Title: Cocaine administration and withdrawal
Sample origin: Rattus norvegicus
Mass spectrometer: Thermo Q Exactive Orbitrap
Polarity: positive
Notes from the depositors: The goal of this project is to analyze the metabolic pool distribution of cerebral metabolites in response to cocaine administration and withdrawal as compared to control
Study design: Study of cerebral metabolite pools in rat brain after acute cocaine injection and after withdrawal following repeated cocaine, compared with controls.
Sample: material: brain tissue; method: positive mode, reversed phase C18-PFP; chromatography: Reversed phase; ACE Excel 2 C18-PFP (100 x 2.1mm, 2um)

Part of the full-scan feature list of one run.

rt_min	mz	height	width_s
3.24	648.6	3.3e4	3
3.24	550.4	3.2e4	3
3.25	791.2	9.4e4	3
3.25	714.4	8.3e4	3
3.25	187.0	5.8e4	32
3.25	726.8	4.6e4	3
3.25	638.3	3.4e4	2
3.26	633.1	9.4e4	3
3.26	194.1	7.1e4	3
3.26	177.0	5.4e4	10
3.26	813.4	3.8e4	5
3.26	790.3	3.2e4	14
3.26	654.6	3.0e4	3
3.26	994.4	1.4e5	3
3.26	746.3	5.0e4	2
3.26	841.0	4.6e4	3
3.26	750.2	3.2e4	4
3.26	144.2	3.0e4	10
3.27	192.1	1.4e5	2
3.27	888.6	1.3e5	3
3.27	860.6	1.2e5	2
3.27	902.7	1.1e5	3
3.27	688.6	7.6e4	2
3.27	754.1	4.9e4	3
3.27	131.2	4.9e4	35
3.27	299.2	4.7e4	3
3.27	247.2	4.2e4	2
3.27	667.3	3.7e4	2
3.27	213.1	3.7e4	11
3.27	811.1	3.7e4	4
3.27	296.2	3.2e4	4
3.27	748.9	3.1e4	4
3.28	888.3	9.0e4	3
3.28	248.1	8.0e4	2
3.28	731.0	6.7e4	2
3.28	666.7	5.3e4	3
3.28	840.5	4.9e4	3
3.28	744.6	4.7e4	4
3.28	295.2	3.6e4	3
3.28	901.1	6.8e4	2
